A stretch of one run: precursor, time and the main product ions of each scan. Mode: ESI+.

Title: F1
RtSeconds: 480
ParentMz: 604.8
ms2:
- {mz: 397.7, intensity: 100}
- {mz: 227.8, intensity: 68}
- {mz: 546.8, intensity: 60}
- {mz: 415.8, intensity: 59}
- {mz: 377.8, intensity: 43}
- {mz: 209.8, intensity: 38}
- {mz: 181.8, intensity: 30}
- {mz: 199.8, intensity: 21}
- {mz: 189.8, intensity: 17}
- {mz: 357.4, intensity: 17}
- {mz: 360.0, intensity: 9}
- {mz: 545.0, intensity: 8}
- {mz: 358.1, intensity: 7}
- {mz: 441.8, intensity: 6}
- {mz: 509.3, intensity: 6}
- {mz: 461.0, intensity: 6}
- {mz: 586.9, intensity: 5}
- {mz: 492.0, intensity: 4}
- {mz: 398.5, intensity: 4}
- {mz: 451.9, intensity: 3}
- {mz: 351.6, intensity: 2}
- {mz: 339.5, intensity: 2}

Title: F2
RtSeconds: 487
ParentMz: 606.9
ms2:
- {mz: 417.7, intensity: 100}
- {mz: 399.7, intensity: 94}
- {mz: 227.9, intensity: 80}
- {mz: 548.8, intensity: 80}
- {mz: 409.1, intensity: 67}
- {mz: 437.5, intensity: 48}
- {mz: 209.9, intensity: 33}
- {mz: 379.7, intensity: 33}
- {mz: 199.8, intensity: 30}
- {mz: 588.8, intensity: 28}
- {mz: 189.8, intensity: 27}
- {mz: 181.9, intensity: 23}
- {mz: 436.6, intensity: 20}
- {mz: 359.9, intensity: 19}
- {mz: 228.9, intensity: 18}
- {mz: 393.9, intensity: 18}
- {mz: 570.6, intensity: 15}
- {mz: 361.6, intensity: 13}
- {mz: 578.8, intensity: 12}
- {mz: 398.6, intensity: 11}
- {mz: 397.8, intensity: 11}
- {mz: 468.8, intensity: 7}

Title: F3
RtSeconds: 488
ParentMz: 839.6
ms2:
- {mz: 794.0, intensity: 100}
- {mz: 654.8, intensity: 77}
- {mz: 803.1, intensity: 48}
- {mz: 544.4, intensity: 47}
- {mz: 565.9, intensity: 40}
- {mz: 781.2, intensity: 38}
- {mz: 821.2, intensity: 36}
- {mz: 604.3, intensity: 29}
- {mz: 810.5, intensity: 24}
- {mz: 439.6, intensity: 21}
- {mz: 645.0, intensity: 20}
- {mz: 727.0, intensity: 19}
- {mz: 779.9, intensity: 15}
- {mz: 685.8, intensity: 12}
- {mz: 812.5, intensity: 4}

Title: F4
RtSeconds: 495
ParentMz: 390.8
ms2:
- {mz: 149.0, intensity: 100}
- {mz: 166.8, intensity: 39}
- {mz: 278.5, intensity: 31}
- {mz: 320.6, intensity: 8}
- {mz: 323.5, intensity: 7}
- {mz: 189.5, intensity: 5}
- {mz: 391.2, intensity: 5}
- {mz: 260.3, intensity: 5}
- {mz: 373.0, intensity: 5}
- {mz: 372.2, intensity: 4}
- {mz: 349.4, intensity: 4}
- {mz: 243.0, intensity: 3}
- {mz: 217.6, intensity: 3}
- {mz: 312.7, intensity: 2}

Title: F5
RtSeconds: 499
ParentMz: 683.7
ms2:
- {mz: 428.7, intensity: 100}
- {mz: 381.6, intensity: 40}
- {mz: 354.8, intensity: 23}
- {mz: 358.4, intensity: 22}
- {mz: 624.6, intensity: 8}
- {mz: 380.9, intensity: 7}
- {mz: 653.0, intensity: 7}
- {mz: 365.0, intensity: 5}
- {mz: 609.4, intensity: 5}
- {mz: 665.1, intensity: 5}
- {mz: 308.4, intensity: 4}
- {mz: 324.7, intensity: 4}
- {mz: 307.3, intensity: 4}
- {mz: 370.7, intensity: 4}
- {mz: 432.2, intensity: 4}
- {mz: 263.8, intensity: 3}
- {mz: 442.1, intensity: 3}
- {mz: 298.6, intensity: 3}
- {mz: 525.0, intensity: 2}

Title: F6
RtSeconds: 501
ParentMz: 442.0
ms2:
- {mz: 227.9, intensity: 100}
- {mz: 308.9, intensity: 24}
- {mz: 424.1, intensity: 16}
- {mz: 299.9, intensity: 14}
- {mz: 291.2, intensity: 11}
- {mz: 277.2, intensity: 10}
- {mz: 341.0, intensity: 10}
- {mz: 409.8, intensity: 9}
- {mz: 442.2, intensity: 9}
- {mz: 387.1, intensity: 7}
- {mz: 273.1, intensity: 6}
- {mz: 395.6, intensity: 5}
- {mz: 337.1, intensity: 4}
- {mz: 227.1, intensity: 3}
- {mz: 208.8, intensity: 3}
- {mz: 293.0, intensity: 3}
- {mz: 429.4, intensity: 3}

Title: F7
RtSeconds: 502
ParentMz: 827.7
ms2:
- {mz: 796.0, intensity: 100}
- {mz: 725.7, intensity: 47}
- {mz: 309.8, intensity: 46}
- {mz: 684.0, intensity: 37}
- {mz: 322.2, intensity: 37}
- {mz: 636.2, intensity: 28}
- {mz: 780.0, intensity: 25}
- {mz: 713.9, intensity: 24}
- {mz: 634.0, intensity: 23}
- {mz: 811.0, intensity: 22}
- {mz: 484.9, intensity: 18}
- {mz: 464.8, intensity: 16}
- {mz: 810.2, intensity: 14}
- {mz: 443.8, intensity: 12}
- {mz: 449.6, intensity: 10}
- {mz: 671.4, intensity: 8}
- {mz: 714.8, intensity: 4}

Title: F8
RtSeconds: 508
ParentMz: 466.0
ms2:
- {mz: 406.0, intensity: 100}
- {mz: 349.1, intensity: 71}
- {mz: 388.7, intensity: 44}
- {mz: 404.2, intensity: 36}
- {mz: 438.2, intensity: 30}
- {mz: 227.3, intensity: 26}
- {mz: 407.8, intensity: 20}
- {mz: 313.0, intensity: 16}
- {mz: 465.8, intensity: 16}
- {mz: 265.1, intensity: 15}
- {mz: 398.3, intensity: 14}
- {mz: 351.0, intensity: 13}
- {mz: 266.9, intensity: 10}
- {mz: 448.2, intensity: 8}
- {mz: 420.2, intensity: 7}
- {mz: 387.9, intensity: 5}
- {mz: 434.1, intensity: 5}

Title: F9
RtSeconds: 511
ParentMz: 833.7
ms2:
- {mz: 725.1, intensity: 100}
- {mz: 761.0, intensity: 48}
- {mz: 814.9, intensity: 44}
- {mz: 779.1, intensity: 37}
- {mz: 742.9, intensity: 34}
- {mz: 707.1, intensity: 31}
- {mz: 833.3, intensity: 27}
- {mz: 355.7, intensity: 21}
- {mz: 668.5, intensity: 20}
- {mz: 683.0, intensity: 19}
- {mz: 354.9, intensity: 16}
- {mz: 768.8, intensity: 12}
- {mz: 797.1, intensity: 12}
- {mz: 720.0, intensity: 12}
- {mz: 803.3, intensity: 12}
- {mz: 309.2, intensity: 11}
- {mz: 504.8, intensity: 11}
- {mz: 544.9, intensity: 11}
- {mz: 765.8, intensity: 11}
- {mz: 298.9, intensity: 10}
- {mz: 418.6, intensity: 9}
- {mz: 423.3, intensity: 9}

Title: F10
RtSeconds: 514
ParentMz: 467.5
ms2:
- {mz: 407.0, intensity: 100}
- {mz: 350.1, intensity: 44}
- {mz: 348.2, intensity: 39}
- {mz: 333.0, intensity: 28}
- {mz: 364.1, intensity: 23}
- {mz: 421.9, intensity: 17}
- {mz: 405.9, intensity: 16}
- {mz: 439.0, intensity: 13}
- {mz: 283.0, intensity: 12}
- {mz: 407.7, intensity: 12}
- {mz: 449.7, intensity: 12}
- {mz: 287.8, intensity: 12}
- {mz: 142.9, intensity: 8}
- {mz: 440.2, intensity: 8}
- {mz: 306.1, intensity: 7}
- {mz: 351.9, intensity: 7}
- {mz: 435.1, intensity: 6}
- {mz: 433.2, intensity: 5}
- {mz: 351.2, intensity: 5}
- {mz: 437.3, intensity: 5}

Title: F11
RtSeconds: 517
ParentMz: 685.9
ms2:
- {mz: 429.8, intensity: 100}
- {mz: 428.8, intensity: 99}
- {mz: 430.8, intensity: 97}
- {mz: 360.5, intensity: 47}
- {mz: 358.4, intensity: 44}
- {mz: 383.6, intensity: 41}
- {mz: 359.5, intensity: 32}
- {mz: 381.4, intensity: 26}
- {mz: 379.6, intensity: 23}
- {mz: 555.6, intensity: 23}
- {mz: 354.7, intensity: 23}
- {mz: 686.0, intensity: 18}
- {mz: 364.7, intensity: 16}
- {mz: 261.2, intensity: 16}
- {mz: 652.2, intensity: 14}
- {mz: 382.2, intensity: 13}
- {mz: 491.0, intensity: 10}
- {mz: 240.8, intensity: 9}
- {mz: 488.7, intensity: 8}
- {mz: 326.8, intensity: 7}
- {mz: 343.2, intensity: 7}
- {mz: 372.0, intensity: 7}

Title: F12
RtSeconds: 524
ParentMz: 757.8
ms2:
- {mz: 298.4, intensity: 100}
- {mz: 321.3, intensity: 47}
- {mz: 502.6, intensity: 46}
- {mz: 358.5, intensity: 36}
- {mz: 428.7, intensity: 33}
- {mz: 381.4, intensity: 17}
- {mz: 469.1, intensity: 16}
- {mz: 367.5, intensity: 15}
- {mz: 282.5, intensity: 15}
- {mz: 414.9, intensity: 11}
- {mz: 281.0, intensity: 10}
- {mz: 269.0, intensity: 10}
- {mz: 365.0, intensity: 10}
- {mz: 266.7, intensity: 8}
- {mz: 682.8, intensity: 8}
- {mz: 382.8, intensity: 7}
- {mz: 320.0, intensity: 7}
- {mz: 584.8, intensity: 6}
- {mz: 740.0, intensity: 6}
- {mz: 739.2, intensity: 5}
- {mz: 238.9, intensity: 5}
- {mz: 305.4, intensity: 4}

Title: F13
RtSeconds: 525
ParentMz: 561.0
ms2:
- {mz: 542.9, intensity: 100}
- {mz: 541.7, intensity: 99}
- {mz: 352.7, intensity: 64}
- {mz: 370.7, intensity: 60}
- {mz: 371.7, intensity: 59}
- {mz: 199.8, intensity: 58}
- {mz: 543.9, intensity: 30}
- {mz: 502.0, intensity: 30}
- {mz: 200.8, intensity: 26}
- {mz: 172.1, intensity: 24}
- {mz: 502.8, intensity: 19}
- {mz: 497.1, intensity: 16}
- {mz: 344.1, intensity: 16}
- {mz: 507.4, intensity: 16}
- {mz: 354.7, intensity: 12}
- {mz: 217.7, intensity: 11}
- {mz: 184.0, intensity: 10}
- {mz: 181.9, intensity: 8}
- {mz: 446.9, intensity: 7}
- {mz: 308.9, intensity: 6}
- {mz: 373.1, intensity: 5}
- {mz: 448.1, intensity: 5}

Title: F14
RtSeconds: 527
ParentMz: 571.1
ms2:
- {mz: 496.1, intensity: 100}
- {mz: 553.0, intensity: 73}
- {mz: 526.0, intensity: 45}
- {mz: 375.7, intensity: 35}
- {mz: 494.0, intensity: 35}
- {mz: 320.8, intensity: 34}
- {mz: 427.4, intensity: 32}
- {mz: 558.2, intensity: 31}
- {mz: 534.1, intensity: 30}
- {mz: 485.6, intensity: 26}
- {mz: 371.9, intensity: 24}
- {mz: 411.3, intensity: 19}
- {mz: 456.6, intensity: 18}
- {mz: 366.1, intensity: 14}
- {mz: 525.0, intensity: 13}
- {mz: 424.9, intensity: 13}
- {mz: 434.5, intensity: 9}
- {mz: 554.4, intensity: 5}

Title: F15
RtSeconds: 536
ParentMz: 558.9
ms2:
- {mz: 370.8, intensity: 100}
- {mz: 352.8, intensity: 92}
- {mz: 540.8, intensity: 61}
- {mz: 541.8, intensity: 14}
- {mz: 500.7, intensity: 12}
- {mz: 199.7, intensity: 12}
- {mz: 550.8, intensity: 11}
- {mz: 501.7, intensity: 11}
- {mz: 171.8, intensity: 11}
- {mz: 395.0, intensity: 9}
- {mz: 282.5, intensity: 8}
- {mz: 304.9, intensity: 6}
- {mz: 330.6, intensity: 6}
- {mz: 410.8, intensity: 5}
- {mz: 309.4, intensity: 5}
- {mz: 444.9, intensity: 5}
- {mz: 522.8, intensity: 5}
- {mz: 331.9, intensity: 4}
- {mz: 224.1, intensity: 4}
- {mz: 456.0, intensity: 4}
- {mz: 388.8, intensity: 4}
- {mz: 181.5, intensity: 4}

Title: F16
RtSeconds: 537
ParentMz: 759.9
ms2:
- {mz: 298.4, intensity: 100}
- {mz: 429.8, intensity: 70}
- {mz: 299.6, intensity: 63}
- {mz: 321.5, intensity: 55}
- {mz: 502.6, intensity: 39}
- {mz: 428.8, intensity: 36}
- {mz: 300.5, intensity: 35}
- {mz: 358.3, intensity: 34}
- {mz: 290.1, intensity: 32}
- {mz: 503.4, intensity: 30}
- {mz: 504.9, intensity: 26}
- {mz: 322.4, intensity: 26}
- {mz: 266.7, intensity: 26}
- {mz: 359.7, intensity: 23}
- {mz: 307.0, intensity: 22}
- {mz: 284.6, intensity: 21}
- {mz: 366.8, intensity: 20}
- {mz: 356.9, intensity: 19}
- {mz: 640.2, intensity: 15}
- {mz: 323.6, intensity: 15}
- {mz: 238.9, intensity: 14}
- {mz: 430.7, intensity: 13}

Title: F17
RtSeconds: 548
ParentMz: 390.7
ms2:
- {mz: 149.0, intensity: 100}
- {mz: 278.7, intensity: 86}
- {mz: 166.8, intensity: 69}
- {mz: 390.8, intensity: 10}
- {mz: 245.8, intensity: 8}
- {mz: 189.4, intensity: 8}
- {mz: 372.7, intensity: 7}
- {mz: 371.6, intensity: 6}
- {mz: 361.9, intensity: 5}
- {mz: 260.4, intensity: 4}
- {mz: 327.1, intensity: 4}
- {mz: 373.4, intensity: 4}
- {mz: 357.9, intensity: 4}
- {mz: 345.8, intensity: 4}
- {mz: 344.8, intensity: 4}
- {mz: 283.7, intensity: 3}
- {mz: 278.1, intensity: 2}
- {mz: 257.3, intensity: 2}
- {mz: 324.9, intensity: 2}
- {mz: 112.3, intensity: 2}

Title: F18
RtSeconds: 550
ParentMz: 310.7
ms2:
- {mz: 227.0, intensity: 100}
- {mz: 291.9, intensity: 99}
- {mz: 223.0, intensity: 38}
- {mz: 293.0, intensity: 33}
- {mz: 165.9, intensity: 24}
- {mz: 147.9, intensity: 22}
- {mz: 274.9, intensity: 18}
- {mz: 96.7, intensity: 17}
- {mz: 208.5, intensity: 14}
- {mz: 295.1, intensity: 12}
- {mz: 296.0, intensity: 4}

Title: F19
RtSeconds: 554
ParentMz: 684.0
ms2:
- {mz: 428.8, intensity: 100}
- {mz: 358.5, intensity: 47}
- {mz: 381.6, intensity: 37}
- {mz: 354.9, intensity: 13}
- {mz: 380.9, intensity: 11}
- {mz: 365.5, intensity: 10}
- {mz: 294.7, intensity: 8}
- {mz: 637.8, intensity: 7}
- {mz: 342.3, intensity: 5}
- {mz: 284.4, intensity: 4}
- {mz: 488.4, intensity: 4}
- {mz: 446.1, intensity: 4}
- {mz: 652.1, intensity: 4}
- {mz: 434.0, intensity: 4}
- {mz: 238.3, intensity: 3}
- {mz: 269.0, intensity: 3}
- {mz: 418.3, intensity: 3}
- {mz: 355.8, intensity: 3}
- {mz: 395.4, intensity: 3}
- {mz: 247.8, intensity: 3}
- {mz: 634.5, intensity: 2}
- {mz: 325.5, intensity: 2}

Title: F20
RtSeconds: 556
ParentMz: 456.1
ms2:
- {mz: 437.8, intensity: 100}
- {mz: 427.9, intensity: 95}
- {mz: 409.8, intensity: 15}
- {mz: 438.8, intensity: 8}
- {mz: 456.0, intensity: 8}
- {mz: 350.9, intensity: 6}
- {mz: 420.1, intensity: 6}
- {mz: 393.0, intensity: 5}
- {mz: 289.9, intensity: 5}
- {mz: 302.2, intensity: 3}
- {mz: 372.9, intensity: 3}
- {mz: 262.9, intensity: 3}
- {mz: 339.0, intensity: 2}

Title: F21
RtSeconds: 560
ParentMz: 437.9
ms2:
- {mz: 350.9, intensity: 100}
- {mz: 375.1, intensity: 43}
- {mz: 438.0, intensity: 39}
- {mz: 409.9, intensity: 39}
- {mz: 421.0, intensity: 24}
- {mz: 393.0, intensity: 16}
- {mz: 420.1, intensity: 16}
- {mz: 274.0, intensity: 16}
- {mz: 352.0, intensity: 14}
- {mz: 391.1, intensity: 14}
- {mz: 395.4, intensity: 13}
- {mz: 396.2, intensity: 11}
- {mz: 180.0, intensity: 10}
- {mz: 338.8, intensity: 9}
- {mz: 243.1, intensity: 8}
- {mz: 356.2, intensity: 8}
- {mz: 408.4, intensity: 7}
- {mz: 337.0, intensity: 7}
- {mz: 379.3, intensity: 6}
- {mz: 406.5, intensity: 6}
- {mz: 294.7, intensity: 5}
- {mz: 217.0, intensity: 5}

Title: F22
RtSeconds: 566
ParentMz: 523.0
ms2:
- {mz: 410.0, intensity: 100}
- {mz: 504.8, intensity: 66}
- {mz: 391.9, intensity: 51}
- {mz: 479.1, intensity: 26}
- {mz: 503.9, intensity: 13}
- {mz: 205.9, intensity: 12}
- {mz: 480.2, intensity: 9}
- {mz: 363.6, intensity: 8}
- {mz: 500.8, intensity: 8}
- {mz: 368.0, intensity: 7}
- {mz: 472.2, intensity: 6}
- {mz: 476.8, intensity: 6}
- {mz: 523.1, intensity: 5}
- {mz: 169.9, intensity: 5}
- {mz: 484.9, intensity: 4}
- {mz: 513.4, intensity: 4}
- {mz: 399.5, intensity: 4}
- {mz: 497.9, intensity: 4}
- {mz: 454.6, intensity: 3}

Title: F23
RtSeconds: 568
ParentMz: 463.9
ms2:
- {mz: 263.8, intensity: 100}
- {mz: 310.8, intensity: 29}
- {mz: 163.7, intensity: 13}
- {mz: 292.6, intensity: 10}
- {mz: 445.8, intensity: 7}
- {mz: 399.0, intensity: 6}
- {mz: 210.9, intensity: 4}
- {mz: 463.9, intensity: 4}
- {mz: 417.8, intensity: 4}
- {mz: 431.8, intensity: 3}
- {mz: 262.9, intensity: 3}
- {mz: 150.9, intensity: 2}
- {mz: 293.9, intensity: 2}
- {mz: 168.0, intensity: 2}

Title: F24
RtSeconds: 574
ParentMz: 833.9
ms2:
- {mz: 814.9, intensity: 100}
- {mz: 285.6, intensity: 93}
- {mz: 355.3, intensity: 85}
- {mz: 834.3, intensity: 67}
- {mz: 441.4, intensity: 61}
- {mz: 573.4, intensity: 52}
- {mz: 428.7, intensity: 44}
- {mz: 381.4, intensity: 42}
- {mz: 298.4, intensity: 35}
- {mz: 358.4, intensity: 33}
- {mz: 321.4, intensity: 22}
- {mz: 297.6, intensity: 20}
- {mz: 745.1, intensity: 20}
- {mz: 732.2, intensity: 18}
- {mz: 633.1, intensity: 17}
- {mz: 367.4, intensity: 13}
- {mz: 368.7, intensity: 6}
- {mz: 307.4, intensity: 6}
- {mz: 299.4, intensity: 6}
- {mz: 357.0, intensity: 5}

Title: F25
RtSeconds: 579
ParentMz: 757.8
ms2:
- {mz: 298.4, intensity: 100}
- {mz: 502.7, intensity: 73}
- {mz: 358.4, intensity: 62}
- {mz: 428.9, intensity: 62}
- {mz: 321.4, intensity: 56}
- {mz: 414.7, intensity: 50}
- {mz: 381.5, intensity: 36}
- {mz: 367.7, intensity: 30}
- {mz: 282.6, intensity: 21}
- {mz: 305.7, intensity: 19}
- {mz: 289.7, intensity: 18}
- {mz: 367.1, intensity: 16}
- {mz: 266.6, intensity: 16}
- {mz: 280.9, intensity: 15}
- {mz: 699.2, intensity: 13}
- {mz: 738.9, intensity: 11}
- {mz: 284.5, intensity: 11}
- {mz: 307.2, intensity: 8}
- {mz: 383.0, intensity: 7}
- {mz: 372.3, intensity: 7}
- {mz: 354.5, intensity: 7}
- {mz: 568.4, intensity: 6}

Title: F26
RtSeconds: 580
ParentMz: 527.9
ms2:
- {mz: 364.9, intensity: 100}
- {mz: 346.8, intensity: 56}
- {mz: 254.9, intensity: 41}
- {mz: 240.9, intensity: 36}
- {mz: 264.8, intensity: 29}
- {mz: 369.8, intensity: 28}
- {mz: 447.5, intensity: 27}
- {mz: 280.8, intensity: 26}
- {mz: 266.9, intensity: 24}
- {mz: 268.9, intensity: 16}
- {mz: 433.4, intensity: 15}
- {mz: 508.8, intensity: 14}
- {mz: 387.8, intensity: 14}
- {mz: 448.6, intensity: 13}
- {mz: 348.0, intensity: 13}
- {mz: 406.0, intensity: 13}
- {mz: 414.0, intensity: 12}
- {mz: 305.8, intensity: 11}
- {mz: 252.7, intensity: 11}
- {mz: 481.9, intensity: 11}
- {mz: 352.1, intensity: 10}
- {mz: 395.6, intensity: 10}

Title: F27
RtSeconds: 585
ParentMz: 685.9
ms2:
- {mz: 430.8, intensity: 100}
- {mz: 429.9, intensity: 44}
- {mz: 428.8, intensity: 29}
- {mz: 383.3, intensity: 17}
- {mz: 381.2, intensity: 16}
- {mz: 635.1, intensity: 14}
- {mz: 359.4, intensity: 13}
- {mz: 252.5, intensity: 12}
- {mz: 356.8, intensity: 12}
- {mz: 642.2, intensity: 11}
- {mz: 360.5, intensity: 10}
- {mz: 285.0, intensity: 9}
- {mz: 382.1, intensity: 9}
- {mz: 355.7, intensity: 7}
- {mz: 489.7, intensity: 7}
- {mz: 354.9, intensity: 6}
- {mz: 617.2, intensity: 6}
- {mz: 686.1, intensity: 5}
- {mz: 667.8, intensity: 5}
- {mz: 358.5, intensity: 5}
- {mz: 546.7, intensity: 5}
- {mz: 380.0, intensity: 5}

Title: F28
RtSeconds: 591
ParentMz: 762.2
ms2:
- {mz: 725.8, intensity: 100}
- {mz: 734.2, intensity: 90}
- {mz: 604.0, intensity: 83}
- {mz: 298.7, intensity: 83}
- {mz: 633.1, intensity: 71}
- {mz: 697.7, intensity: 68}
- {mz: 690.1, intensity: 58}
- {mz: 445.3, intensity: 56}
- {mz: 506.3, intensity: 54}
- {mz: 299.5, intensity: 53}
- {mz: 674.3, intensity: 43}
- {mz: 370.5, intensity: 41}
- {mz: 491.6, intensity: 35}
- {mz: 368.9, intensity: 32}
- {mz: 300.7, intensity: 30}
- {mz: 745.0, intensity: 26}
- {mz: 417.1, intensity: 26}
- {mz: 321.4, intensity: 25}
- {mz: 672.1, intensity: 25}
- {mz: 359.6, intensity: 23}
- {mz: 418.2, intensity: 21}
- {mz: 744.2, intensity: 20}

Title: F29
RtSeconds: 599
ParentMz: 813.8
ms2:
- {mz: 796.1, intensity: 100}
- {mz: 814.2, intensity: 72}
- {mz: 397.9, intensity: 19}
- {mz: 569.0, intensity: 16}
- {mz: 526.3, intensity: 15}
- {mz: 470.2, intensity: 14}
- {mz: 476.9, intensity: 14}
- {mz: 775.3, intensity: 13}
- {mz: 371.3, intensity: 13}
- {mz: 728.6, intensity: 12}
- {mz: 380.2, intensity: 11}
- {mz: 755.6, intensity: 10}
- {mz: 787.9, intensity: 9}
- {mz: 265.6, intensity: 8}
- {mz: 675.6, intensity: 8}
- {mz: 785.2, intensity: 8}
- {mz: 587.1, intensity: 8}
- {mz: 778.0, intensity: 6}
- {mz: 668.9, intensity: 6}
- {mz: 721.2, intensity: 5}
- {mz: 687.6, intensity: 5}
- {mz: 495.0, intensity: 5}

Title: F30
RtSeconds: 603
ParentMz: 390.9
ms2:
- {mz: 148.9, intensity: 100}
- {mz: 166.7, intensity: 39}
- {mz: 278.7, intensity: 37}
- {mz: 260.5, intensity: 32}
- {mz: 390.9, intensity: 14}
- {mz: 349.3, intensity: 14}
- {mz: 189.6, intensity: 12}
- {mz: 278.0, intensity: 10}
- {mz: 333.9, intensity: 8}
- {mz: 371.2, intensity: 5}
- {mz: 112.5, intensity: 3}
- {mz: 387.5, intensity: 3}
- {mz: 208.5, intensity: 3}

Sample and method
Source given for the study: six distinct collections of cyanobacteria
MS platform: LCQ Classic
Preparation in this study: Cyanobacterial extracts fractionated into nine fractions by polarity; LC-MS/MS on an LCQ Classic.
Fraction: I
Dataset: Molecular networking as a dereplication strategy-Figure 3
Repository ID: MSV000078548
